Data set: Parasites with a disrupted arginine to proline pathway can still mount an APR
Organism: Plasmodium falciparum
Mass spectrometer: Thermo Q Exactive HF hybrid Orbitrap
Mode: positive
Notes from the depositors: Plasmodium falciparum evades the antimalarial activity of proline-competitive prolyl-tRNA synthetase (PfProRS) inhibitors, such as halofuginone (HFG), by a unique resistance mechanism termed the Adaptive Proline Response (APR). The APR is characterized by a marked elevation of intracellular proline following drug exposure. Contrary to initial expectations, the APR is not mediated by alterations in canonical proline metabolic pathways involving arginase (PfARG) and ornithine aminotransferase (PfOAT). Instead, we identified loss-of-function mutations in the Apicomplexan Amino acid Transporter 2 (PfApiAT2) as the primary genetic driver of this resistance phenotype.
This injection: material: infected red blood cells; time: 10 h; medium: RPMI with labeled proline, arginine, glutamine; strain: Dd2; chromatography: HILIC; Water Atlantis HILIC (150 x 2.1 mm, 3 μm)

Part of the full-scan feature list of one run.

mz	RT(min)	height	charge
345.144	2.12	5.3e5	-
329.149	2.12	4.9e5	-
165.091	2.12	4.5e5	-
377.170	2.12	4.3e5	-
151.112	2.12	4.3e5	-
468.243	2.12	4.1e5	-
111.080	2.12	4.0e5	-
171.101	2.12	3.9e5	-
169.122	2.12	3.8e5	-
298.273	2.12	3.7e5	-
133.101	2.12	3.7e5	-
147.931	2.12	2.2e6	-
149.931	2.12	2.2e6	-
217.107	2.12	1.8e6	1
188.957	2.12	1.8e6	-
190.957	2.12	1.6e6	-
603.534	2.12	1.5e6	1
340.046	2.12	1.1e6	-
183.101	2.12	9.4e5	1
601.518	2.12	9.3e5	1
313.273	2.12	9.1e5	1
577.518	2.12	8.6e5	1
97.065	2.12	7.8e5	-
184.133	2.12	7.5e5	-
172.133	2.12	7.3e5	-
235.117	2.12	6.7e5	-
155.106	2.12	6.2e5	-
179.106	2.12	5.9e5	-
141.091	2.12	5.8e5	-
575.502	2.12	5.8e5	1
185.117	2.12	5.6e5	-
213.112	2.12	5.3e5	-
121.101	2.12	5.3e5	-
245.138	2.12	5.3e5	-
179.143	2.12	4.9e5	-
173.081	2.12	4.5e5	-
139.075	2.12	4.5e5	-
209.117	2.12	4.4e5	-
342.043	2.12	4.2e5	-
151.075	2.12	4.2e5	-
187.096	2.12	4.1e5	-
211.133	2.13	1.6e6	1
153.091	2.13	7.7e5	-
229.143	2.13	7.2e5	-
170.117	2.13	5.2e5	-
647.194	2.13	5.0e5	2
673.695	2.13	4.6e5	2
696.141	2.13	4.3e5	1
728.168	2.13	1.2e6	1
339.288	2.13	5.2e5	-
207.159	2.14	1.5e6	1
309.226	2.14	4.2e5	-
369.351	2.14	5.8e5	1
118.065	2.15	1.0e6	-
141.000	2.15	8.4e5	-
216.085	2.15	1.2e6	1
158.027	2.16	2.5e6	1
229.143	2.16	4.3e5	-
285.046	2.19	4.1e5	-
336.052	2.20	6.5e5	-
177.043	2.20	4.6e5	-
499.056	2.20	4.3e5	-
446.053	2.21	8.3e5	-
713.065	2.22	6.7e5	-
196.170	2.22	3.0e6	-
338.049	2.22	1.3e6	-
444.056	2.22	6.5e5	-
711.068	2.22	5.7e5	-
715.062	2.22	5.3e5	-
179.040	2.22	4.8e5	-
448.050	2.22	4.8e5	-
100.075	2.29	3.2e6	-
196.169	2.31	3.2e6	-
250.987	2.31	2.8e6	-
163.133	2.33	8.1e5	-
265.003	2.34	1.9e6	-
196.169	2.34	3.3e6	-
250.987	2.34	2.8e6	-
100.075	2.36	3.4e6	-
163.133	2.37	7.8e5	-
265.003	2.38	2.2e6	-
701.617	2.38	4.1e5	1
460.268	2.38	3.7e5	-
196.169	2.39	3.5e6	-
195.088	2.43	8.0e5	-
100.076	2.45	3.1e6	-
163.133	2.45	6.9e5	-
199.188	2.45	6.3e5	-
100.075	2.48	3.4e6	-
207.159	2.48	4.4e5	-
195.088	2.51	1.7e6	1
153.077	2.51	6.2e5	1
100.075	2.52	3.4e6	-
301.118	2.52	1.5e6	1
217.107	2.52	1.3e6	1
199.180	2.52	9.1e5	1
235.117	2.52	5.8e5	1
448.232	2.52	4.2e5	1
666.132	2.52	4.0e5	-
196.169	2.52	3.6e6	-
315.133	2.52	8.8e5	1
172.169	2.52	7.8e5	1
333.144	2.52	7.3e5	1
118.065	2.52	5.4e5	-
228.195	2.53	3.6e6	1
681.648	2.53	1.3e6	1
328.320	2.53	7.8e5	1
326.305	2.53	5.5e5	1
300.289	2.53	1.3e6	1
214.180	2.53	7.5e5	1
211.133	2.53	6.0e5	-
226.180	2.53	1.4e6	1
244.190	2.53	1.3e6	1
230.175	2.53	5.4e5	1
207.159	2.54	2.8e6	1
158.027	2.54	1.3e6	-
196.169	2.55	3.4e6	-
216.159	2.55	6.0e5	1
212.164	2.55	5.2e5	1
279.093	2.56	6.3e5	1
199.188	2.56	9.5e5	1
216.085	2.57	7.0e5	-
196.169	2.58	3.3e6	-
630.191	2.59	7.5e5	1
118.065	2.59	5.1e5	-
201.232	2.59	6.1e5	-
683.194	2.60	5.2e5	-
196.169	2.60	3.5e6	-
199.188	2.61	7.1e5	-
361.138	2.63	3.8e5	-
184.133	2.63	3.7e5	1
171.149	2.63	3.2e6	-
100.075	2.65	3.2e6	-
74.096	2.65	7.7e5	-
172.133	2.65	6.5e5	-
186.221	2.65	2.7e6	-
102.128	2.65	1.5e6	-
118.065	2.66	5.3e5	-
196.169	2.67	3.4e6	-
186.221	2.68	2.6e6	-
632.170	2.68	5.6e5	-
673.182	2.69	5.1e5	-
618.181	2.69	2.4e6	-
699.205	2.69	4.3e5	1
100.075	2.69	3.4e6	-
102.128	2.69	1.4e6	-
158.027	2.70	1.1e6	-
196.169	2.71	3.4e6	-
102.128	2.71	1.5e6	-
199.188	2.72	6.3e5	-
667.183	2.72	1.4e6	1
158.027	2.72	1.2e6	-
74.096	2.72	6.7e5	-
674.133	2.72	5.7e5	-
141.000	2.72	4.5e5	-
186.221	2.73	2.8e6	-
614.180	2.73	1.9e6	1
697.209	2.73	1.4e6	1
74.352	2.73	6.6e5	-
74.352	2.73	4.1e5	-
668.146	2.73	4.0e5	1
196.169	2.73	3.3e6	-
172.133	2.75	3.8e5	-
186.221	2.76	2.9e6	-
196.169	2.78	3.3e6	-
118.065	2.79	5.3e5	-
667.139	2.79	4.4e5	-
651.144	2.79	1.4e6	-
170.117	2.79	4.4e5	-
100.075	2.80	3.3e6	-
125.090	2.80	1.2e6	-
74.096	2.80	6.0e5	-
196.169	2.82	3.4e6	-
100.075	2.82	3.3e6	-
186.221	2.82	3.3e6	-
102.128	2.82	1.2e6	-
170.117	2.82	4.6e5	-
170.117	2.84	4.1e5	-
74.096	2.84	5.9e5	-
186.221	2.86	3.5e6	1
196.169	2.86	3.4e6	-
251.185	2.86	1.2e6	1
193.143	2.86	6.5e5	-
100.075	2.87	3.4e6	-
179.128	2.88	8.2e5	1
171.149	2.89	4.5e5	-
179.128	2.90	7.4e5	-
125.090	2.91	1.4e6	-
340.046	2.92	4.8e5	-
125.090	2.93	1.7e6	-
179.128	2.93	7.5e5	-
193.143	2.93	7.1e5	1
74.096	2.93	6.2e5	-
196.169	2.94	3.4e6	-
309.226	2.94	1.4e6	-
158.027	2.94	9.8e5	-
196.169	2.96	3.4e6	-
100.075	2.96	3.2e6	-
355.062	2.99	2.7e6	1
250.987	2.99	2.2e6	-
